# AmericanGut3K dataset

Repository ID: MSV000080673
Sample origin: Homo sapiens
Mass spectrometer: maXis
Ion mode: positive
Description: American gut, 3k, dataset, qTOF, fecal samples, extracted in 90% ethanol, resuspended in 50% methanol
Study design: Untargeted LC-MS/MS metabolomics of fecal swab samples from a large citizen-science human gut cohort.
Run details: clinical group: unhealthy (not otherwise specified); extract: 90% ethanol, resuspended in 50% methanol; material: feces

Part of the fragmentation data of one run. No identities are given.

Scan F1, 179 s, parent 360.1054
50-100%: 261.104; 318.159 | 20-50%: 143.084; 221.005 | 5-20%: 115.052; 189.044; 192.008; 192.048; 206.039; 213.106; 221.069; 247.085; 262.110; 301.120; 319.164; 344.137; 350.118; 360.101

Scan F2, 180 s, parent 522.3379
50-100%: 503.306; 520.333 | 20-50%: 89.059; 133.085; 177.112; 504.310 | 5-20%: 221.138 | 0-5%: 87.043; 134.089; 265.164; 271.130; 309.190; 415.252; 459.281; 505.310; 522.338

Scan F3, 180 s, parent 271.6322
50-100%: 233.069; 249.116 | 20-50%: 145.016; 161.064; 163.027; 189.042; 205.092; 207.053; 227.103; 251.080 | 5-20%: 89.057; 119.001; 174.071; 183.079; 196.085 | 0-5%: 152.057; 235.072; 250.124

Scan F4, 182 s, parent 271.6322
50-100%: 227.105; 249.119 | 20-50%: 145.017; 174.073; 183.083; 189.044; 207.054; 233.070 | 5-20%: 89.059; 161.062; 163.026; 196.083; 199.097; 205.094; 208.054; 218.098; 237.062; 251.081

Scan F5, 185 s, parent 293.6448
50-100%: 271.128 | 20-50%: 145.017; 161.064; 163.027; 189.043; 207.054; 218.100; 233.068; 249.117; 251.081; 277.096 | 5-20%: 89.058; 183.077; 196.086; 205.090; 227.107; 240.112; 262.126

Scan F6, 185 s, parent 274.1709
50-100%: 89.059; 133.085 | 20-50%: 80.055; 102.068; 124.081; 155.097; 177.114 | 5-20%: 111.073; 118.059; 134.086; 142.089; 156.106; 171.007; 173.047; 199.115; 200.071; 209.077; 232.007

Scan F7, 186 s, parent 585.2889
50-100%: 585.288 | 20-50%: 583.292 | 0-5%: 117.098; 180.982; 201.923; 260.146; 289.937; 293.098; 321.065; 360.107; 380.950; 491.038; 525.294; 526.292; 538.200; 577.693; 581.013; 583.175

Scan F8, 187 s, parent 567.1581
50-100%: 547.332; 564.358 | 20-50%: 89.059; 133.085; 548.338; 565.362 | 5-20%: 160.042; 173.055; 174.058; 177.112; 350.116; 394.105 | 0-5%: 132.044; 134.088; 221.138; 333.089; 351.118; 549.336

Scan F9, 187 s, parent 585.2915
50-100%: 583.293 | 20-50%: 585.292 | 5-20%: 525.290 | 0-5%: 195.033; 372.106; 526.295

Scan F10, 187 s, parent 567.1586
50-100%: 547.333; 564.359 | 20-50%: 89.059; 133.085; 350.117; 548.336; 565.362 | 5-20%: 160.042; 173.056; 174.059; 177.112; 333.088; 351.118; 394.106; 522.166 | 0-5%: 221.137; 549.332; 567.159

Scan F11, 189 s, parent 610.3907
50-100%: 608.384 | 20-50%: 89.059; 133.085; 591.359 | 5-20%: 177.112; 592.362; 610.391 | 0-5%: 87.043; 131.069; 134.089; 221.137; 265.163; 593.366

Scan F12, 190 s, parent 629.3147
50-100%: 629.315 | 0-5%: 99.095; 160.042; 264.099; 295.073; 315.157; 315.661; 350.122; 409.166; 414.167; 466.189; 552.245; 555.262; 565.135; 572.569; 627.184; 627.220; 627.332

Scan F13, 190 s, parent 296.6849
50-100%: 89.059; 133.085 | 20-50%: 80.054; 102.066; 124.081; 155.098; 177.112 | 5-20%: 146.093; 221.140 | 0-5%: 90.062; 107.071; 111.071; 131.069; 134.087; 156.096; 168.109; 251.085; 265.155

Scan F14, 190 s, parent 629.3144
50-100%: 629.314 | 5-20%: 627.319 | 0-5%: 161.013; 204.070; 217.217; 218.093; 243.009; 254.046; 315.157; 315.656; 316.167; 331.029; 335.141; 350.114; 545.502; 569.316; 570.318; 627.212

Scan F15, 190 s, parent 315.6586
50-100%: 315.658 | 20-50%: 277.097; 293.144 | 5-20%: 89.059; 133.085; 144.079; 145.014; 163.028; 189.044; 196.082; 205.089; 207.053; 218.098; 227.104; 233.067; 251.082; 271.129; 307.177

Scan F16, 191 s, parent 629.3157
50-100%: 627.320; 629.318 | 5-20%: 569.308; 570.321 | 0-5%: 301.143

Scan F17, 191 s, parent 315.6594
50-100%: 315.659 | 20-50%: 218.099; 293.143 | 5-20%: 89.058; 133.088; 139.051; 145.019; 161.062; 174.070; 183.076; 189.046; 196.084; 207.055; 233.068; 251.077; 259.083; 277.095; 278.100

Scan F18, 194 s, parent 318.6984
50-100%: 89.059; 133.085 | 20-50%: 80.054; 102.067; 124.080; 177.112 | 5-20%: 111.071; 146.093; 155.098; 199.127; 221.140; 283.108 | 0-5%: 87.044; 90.062; 131.068; 134.088; 241.097; 301.115

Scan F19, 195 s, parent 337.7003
50-100%: 89.059; 133.085; 144.076; 166.090; 315.155 | 20-50%: 177.113; 189.044; 207.054; 210.117; 233.069; 251.082; 277.096; 329.184 | 5-20%: 232.128; 240.117; 249.119; 293.145; 329.689

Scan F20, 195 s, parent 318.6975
50-100%: 89.058; 133.086 | 20-50%: 80.054; 102.067; 124.080; 155.100; 177.112 | 5-20%: 146.093; 168.108; 199.126; 221.140 | 0-5%: 87.043; 90.064; 111.071; 131.071; 151.096; 164.103; 283.109

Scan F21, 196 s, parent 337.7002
50-100%: 89.060; 133.087; 166.090; 188.103; 207.054; 315.159 | 20-50%: 144.079; 145.017; 177.110; 189.045; 233.075; 251.087; 271.130; 277.097; 315.658; 321.126 | 5-20%: 239.153; 249.119

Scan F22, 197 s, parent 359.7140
50-100%: 89.059; 133.084; 166.090 | 20-50%: 144.076; 177.113; 188.102; 210.116; 351.199 | 5-20%: 221.137; 232.129; 233.069; 254.145; 265.165; 276.155; 315.159; 329.188; 337.166; 351.706

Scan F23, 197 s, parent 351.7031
50-100%: 89.059; 133.085; 144.075; 166.091 | 20-50%: 177.112; 188.102 | 5-20%: 90.061; 134.086; 210.115; 221.139; 232.129 | 0-5%: 131.065; 145.081; 217.107; 239.146; 255.150; 261.137; 265.168

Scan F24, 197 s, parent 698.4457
50-100%: 696.438 | 20-50%: 89.059; 133.086; 679.409 | 5-20%: 177.112; 680.412; 698.443 | 0-5%: 87.043; 131.071; 134.090; 175.096; 221.138; 265.164; 681.417

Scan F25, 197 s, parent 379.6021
50-100%: 143.081; 160.042; 241.030 | 5-20%: 114.036; 115.047; 122.027; 132.043; 133.088; 144.088; 151.984; 201.067; 213.067; 214.074; 274.115; 333.094; 336.064; 338.081; 377.197

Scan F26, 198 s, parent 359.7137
50-100%: 89.059; 133.085; 144.077; 166.090; 188.103; 351.201 | 20-50%: 177.112; 210.116; 232.132 | 5-20%: 145.016; 189.042; 221.136; 254.144; 276.156; 277.096; 321.123; 329.189; 351.707

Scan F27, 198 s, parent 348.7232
50-100%: 89.059; 133.086 | 20-50%: 144.075; 155.099; 177.112; 221.139 | 5-20%: 80.054; 102.067; 124.080; 134.091; 135.092; 146.092; 166.088; 188.105; 199.125; 210.113; 340.209 | 0-5%: 318.198

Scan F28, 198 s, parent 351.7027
50-100%: 89.058; 133.085 | 20-50%: 144.077; 166.090; 177.111; 188.102 | 5-20%: 90.062; 178.115; 210.117; 221.139; 232.131; 261.124; 265.165; 283.174 | 0-5%: 122.063; 134.088; 222.139; 350.190

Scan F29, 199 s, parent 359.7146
50-100%: 89.059; 133.086; 166.090 | 20-50%: 144.075; 177.113; 188.102; 210.119; 232.125; 351.205 | 5-20%: 174.073; 196.088; 221.137; 251.082; 277.099; 321.122; 329.194; 337.161; 351.697

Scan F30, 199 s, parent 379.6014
50-100%: 143.081; 160.041 | 20-50%: 114.036; 241.030; 333.089 | 5-20%: 115.051; 120.012; 122.025; 132.042; 144.084; 151.984; 161.041; 201.063; 213.069; 259.071; 336.067; 338.081 | 0-5%: 376.093

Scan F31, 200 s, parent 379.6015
50-100%: 143.081; 160.042 | 20-50%: 241.031 | 5-20%: 114.036; 144.083; 151.982; 201.067; 333.085; 336.066; 338.082 | 0-5%: 115.048; 120.012; 122.025; 173.070; 195.024; 242.029; 337.071; 376.089

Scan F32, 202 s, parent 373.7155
50-100%: 89.058; 133.085; 144.077; 166.090 | 20-50%: 177.111; 188.102 | 5-20%: 80.052; 87.042; 107.068; 134.089; 210.117; 221.141; 232.123; 254.144; 283.177; 331.172 | 0-5%: 146.091; 217.102

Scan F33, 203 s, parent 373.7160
50-100%: 89.059; 133.085; 144.077 | 20-50%: 166.087; 177.112; 221.141 | 5-20%: 87.045; 90.063; 134.089; 158.095; 161.045; 210.115; 217.101; 261.127; 265.185; 309.189; 353.210; 355.276

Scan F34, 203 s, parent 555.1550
50-100%: 143.080; 165.063; 350.118; 553.321 | 20-50%: 199.039; 218.090; 272.136; 294.126; 298.070; 337.113; 351.115; 456.117; 530.143 | 5-20%: 213.076; 236.068; 372.096; 440.131; 531.162

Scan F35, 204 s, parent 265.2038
50-100%: 265.202 | 20-50%: 244.184 | 5-20%: 81.070; 163.130; 198.154; 207.162; 235.175 | 0-5%: 86.031; 108.053; 120.071; 121.103; 183.049; 187.067; 187.137; 199.156; 205.164; 231.204; 256.193

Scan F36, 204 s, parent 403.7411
50-100%: 89.059; 133.085; 395.227 | 20-50%: 144.076; 166.090; 177.113; 188.102; 210.118; 232.131 | 5-20%: 155.099; 221.139; 233.069; 254.139; 276.155; 384.236; 384.734; 385.248; 395.727

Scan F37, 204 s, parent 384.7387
50-100%: 89.059; 133.085 | 20-50%: 124.080; 155.100; 177.111 | 5-20%: 80.053; 87.043; 102.067; 111.070; 146.093; 199.122; 221.137; 265.165 | 0-5%: 90.062; 131.069; 134.084; 164.104; 168.106

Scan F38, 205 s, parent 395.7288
50-100%: 89.058; 133.086; 143.081 | 20-50%: 144.076; 160.041; 166.089; 188.101; 210.116; 257.127 | 5-20%: 124.080; 151.982; 177.115; 269.061; 276.164; 303.137; 333.093; 350.119; 393.211

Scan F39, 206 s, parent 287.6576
50-100%: 124.075; 219.111 | 20-50%: 143.080; 166.084; 256.120; 262.155 | 5-20%: 106.063; 125.081; 145.079; 148.074; 199.039; 218.094; 220.118; 236.152; 239.089; 257.131; 264.120; 279.152

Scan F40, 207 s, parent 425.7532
50-100%: 89.059; 133.084; 166.089; 417.239 | 20-50%: 144.077; 177.112; 188.104; 210.116; 221.139; 232.128; 254.141; 417.738 | 5-20%: 143.080; 199.123; 283.183; 298.166; 406.248; 406.749

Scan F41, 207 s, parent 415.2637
50-100%: 89.059; 133.086; 177.112 | 20-50%: 102.067 | 5-20%: 90.062; 124.080; 155.100; 164.106; 166.089; 188.105; 199.127; 210.117; 221.135; 243.149; 265.161; 406.754; 413.209; 413.710

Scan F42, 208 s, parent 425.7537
50-100%: 89.059; 133.084; 417.240 | 20-50%: 144.077; 166.090; 177.110; 188.102; 210.116; 232.130; 417.742 | 5-20%: 143.083; 160.042; 199.128; 221.140; 254.143; 406.248; 406.748; 414.764

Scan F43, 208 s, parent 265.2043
50-100%: 244.180; 265.203 | 20-50%: 235.173 | 5-20%: 88.075; 112.116; 143.087; 187.061; 198.155; 205.166; 206.174; 207.161; 214.164; 215.183; 245.183 | 0-5%: 122.093; 199.160; 213.162; 216.178

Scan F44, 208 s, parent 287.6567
50-100%: 124.075; 219.113 | 20-50%: 166.087; 256.122 | 5-20%: 88.021; 125.081; 126.012; 127.019; 145.042; 162.091; 179.066; 187.089; 195.090; 211.093; 220.119; 257.124; 262.157; 279.154

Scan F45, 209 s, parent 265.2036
50-100%: 265.203 | 20-50%: 244.182 | 5-20%: 198.157; 207.160; 235.175 | 0-5%: 79.049; 88.075; 154.978; 184.108; 196.136; 197.132; 213.164; 214.171; 215.170; 236.177; 245.184; 253.198; 256.201

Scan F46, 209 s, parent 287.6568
50-100%: 124.075; 219.113; 256.124 | 20-50%: 145.043; 166.086; 262.155 | 5-20%: 88.021; 120.049; 125.005; 126.014; 159.092; 167.089; 195.091; 217.117; 220.115; 239.082; 264.112; 279.156

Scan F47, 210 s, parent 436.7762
50-100%: 89.058; 133.086 | 20-50%: 144.077; 177.113; 188.105; 221.138 | 5-20%: 87.044; 102.066; 124.081; 155.097; 164.102; 166.089; 199.125; 210.117; 243.152; 265.169; 428.263; 435.220

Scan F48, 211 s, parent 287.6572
50-100%: 124.074; 219.113 | 20-50%: 166.086; 256.122 | 5-20%: 120.082; 125.004; 125.078; 127.022; 132.078; 145.043; 179.064; 192.101; 211.085; 220.117; 221.117; 239.085; 257.124; 262.153

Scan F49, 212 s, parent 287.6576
50-100%: 124.075; 219.112 | 20-50%: 166.087; 256.121; 279.154 | 5-20%: 88.019; 95.048; 125.007; 125.081; 127.021; 145.043; 148.074; 192.103; 195.091; 217.117; 220.114; 239.085 | 0-5%: 159.089

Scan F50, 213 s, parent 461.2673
50-100%: 89.058; 133.085 | 20-50%: 144.075; 155.098; 166.089; 177.112; 199.124 | 5-20%: 90.062; 111.074; 122.069; 188.104; 210.116; 221.143; 232.130; 243.151; 254.144; 310.201; 353.218

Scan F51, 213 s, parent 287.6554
50-100%: 124.075; 219.112 | 20-50%: 166.087; 256.122 | 5-20%: 96.079; 125.004; 125.080; 127.017; 145.043; 148.073; 159.092; 195.090; 217.118; 220.117; 230.118; 239.085; 262.154; 279.150

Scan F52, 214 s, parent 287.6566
50-100%: 124.075; 219.114 | 20-50%: 166.086; 256.124 | 5-20%: 88.022; 125.004; 127.023; 159.089; 160.098; 167.092; 179.066; 195.090; 217.117; 220.114; 262.156; 279.155 | 0-5%: 145.042; 148.074

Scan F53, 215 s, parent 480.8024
50-100%: 89.059; 133.085 | 20-50%: 144.077; 166.091; 177.111; 188.103; 221.139; 479.250 | 5-20%: 155.100; 175.091; 199.123; 210.116; 230.158; 232.129; 265.165; 472.291; 472.799; 480.808

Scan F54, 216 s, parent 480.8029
50-100%: 89.058; 133.085; 177.113 | 20-50%: 144.078; 166.092; 232.137; 243.151; 472.294; 479.255 | 5-20%: 102.067; 134.087; 143.080; 155.099; 180.099; 210.116; 221.139; 265.158; 397.245

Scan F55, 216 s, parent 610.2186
50-100%: 143.081; 160.043; 333.090; 468.144; 610.222 | 20-50%: 132.045; 291.091; 376.096; 433.174; 451.185; 518.167 | 5-20%: 133.085; 146.064; 201.067; 213.069; 334.092; 335.096; 469.151

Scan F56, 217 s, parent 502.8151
50-100%: 89.058; 133.085 | 20-50%: 166.087; 177.110; 221.138; 501.266 | 5-20%: 102.069; 117.092; 122.066; 134.086; 144.081; 155.093; 175.090; 188.104; 199.131; 243.154; 265.167; 494.303

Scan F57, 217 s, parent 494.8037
50-100%: 89.059; 133.085 | 20-50%: 177.113; 199.126; 221.142 | 5-20%: 102.066; 117.086; 149.023; 155.099; 175.096; 178.119; 193.049; 200.132; 219.124; 223.151; 243.141; 265.159; 491.762

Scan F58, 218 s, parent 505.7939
50-100%: 89.058; 133.085; 177.110; 188.102 | 20-50%: 155.101; 166.089; 199.124; 210.115; 221.138; 232.131; 254.144 | 5-20%: 87.040; 143.082; 144.075; 168.104; 189.109; 243.154; 309.191

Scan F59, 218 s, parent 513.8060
50-100%: 89.058; 133.085 | 20-50%: 177.114; 210.119; 221.139; 232.131; 254.143; 494.301; 502.811; 505.291; 505.806; 513.804 | 5-20%: 80.053; 144.077; 166.088; 188.098; 218.098; 219.121

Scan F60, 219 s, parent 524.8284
50-100%: 89.060; 133.085; 177.111; 523.278 | 20-50%: 221.138 | 5-20%: 80.056; 87.042; 131.070; 144.078; 166.089; 188.104; 199.125; 210.117; 243.150; 254.137; 265.168; 283.179; 309.191

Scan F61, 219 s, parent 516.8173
50-100%: 89.058; 133.085 | 20-50%: 124.080; 177.113; 221.137 | 5-20%: 80.053; 87.044; 102.066; 107.067; 117.091; 144.075; 146.094; 155.099; 156.104; 175.096; 178.115; 199.128; 243.153

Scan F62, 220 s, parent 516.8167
50-100%: 89.060; 133.085; 155.098; 177.112 | 20-50%: 178.116; 193.046; 199.125; 221.136 | 5-20%: 102.068; 124.080; 134.087; 146.093; 175.096; 232.135; 237.079; 243.147; 265.162; 309.184

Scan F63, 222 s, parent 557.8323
50-100%: 89.058; 133.085; 549.320 | 20-50%: 166.089; 177.111; 188.100; 210.116; 547.349; 547.848; 549.820; 557.825 | 5-20%: 221.140; 232.129; 276.151; 538.836; 539.340; 555.365; 556.218

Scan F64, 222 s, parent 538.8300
50-100%: 89.059; 133.085; 177.111 | 20-50%: 124.079; 199.127 | 5-20%: 80.053; 87.042; 102.067; 134.086; 146.094; 164.095; 195.098; 221.137; 243.154; 265.168; 309.191; 527.310; 527.811

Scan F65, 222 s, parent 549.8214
50-100%: 89.058; 133.085; 166.090 | 20-50%: 144.076; 177.107; 188.104; 210.114; 221.140 | 5-20%: 87.043; 102.072; 124.079; 155.098; 232.132; 243.147; 254.143; 265.165; 276.161; 309.198

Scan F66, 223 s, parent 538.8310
50-100%: 89.059; 133.085 | 20-50%: 155.095; 177.110; 221.140 | 5-20%: 74.963; 102.066; 124.079; 146.090; 161.063; 164.102; 174.061; 176.100; 179.133; 197.108; 239.118; 243.151; 425.730

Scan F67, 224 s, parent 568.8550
50-100%: 89.059; 133.086; 567.303 | 20-50%: 166.088; 177.114; 199.129; 210.115; 265.163 | 5-20%: 113.059; 124.077; 134.086; 144.078; 175.105; 188.101; 221.139; 232.128; 254.145; 274.184

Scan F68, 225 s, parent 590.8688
50-100%: 89.058; 133.085; 177.113; 589.313 | 20-50%: 166.090; 199.129; 221.141; 243.153; 265.164 | 5-20%: 87.041; 102.068; 144.075; 210.117; 287.181; 298.161; 538.325; 588.349; 590.876

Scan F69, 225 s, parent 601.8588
50-100%: 601.857 | 20-50%: 89.058; 133.086; 177.113; 210.115; 232.132; 590.872; 591.371; 593.339; 593.846; 599.380 | 5-20%: 134.087; 166.092; 188.101; 221.136; 320.186; 594.352; 599.878

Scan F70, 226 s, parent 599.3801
50-100%: 89.060; 133.085; 590.873; 593.348 | 20-50%: 177.114; 221.137; 232.121; 593.854; 594.359; 599.378 | 5-20%: 166.094; 175.099; 254.143; 287.140; 296.192; 298.173; 582.367; 591.379

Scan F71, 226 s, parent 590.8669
50-100%: 89.058; 133.086; 177.109 | 20-50%: 166.087; 210.113; 221.140; 309.193; 582.866; 589.312 | 5-20%: 131.071; 134.087; 143.080; 144.079; 188.109; 199.128; 232.127; 237.077; 265.168

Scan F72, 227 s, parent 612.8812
50-100%: 89.059; 133.085; 177.112 | 20-50%: 199.127; 221.135; 611.325; 612.878 | 5-20%: 87.042; 134.086; 143.080; 188.101; 239.155; 243.150; 254.136; 265.166; 276.159; 317.703; 604.859

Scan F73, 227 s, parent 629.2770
50-100%: 626.348; 629.279 | 20-50%: 626.846 | 5-20%: 627.345 | 0-5%: 161.077; 193.056; 227.917; 233.060; 264.088; 307.114; 398.723; 427.218; 485.235; 520.614; 541.167; 579.167; 590.253; 598.305

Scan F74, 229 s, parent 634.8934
50-100%: 89.058; 133.086; 633.337 | 20-50%: 144.077; 166.089; 177.110; 221.138; 634.893 | 5-20%: 102.066; 131.072; 146.090; 210.116; 230.155; 232.124; 243.150; 276.154; 631.384; 631.874
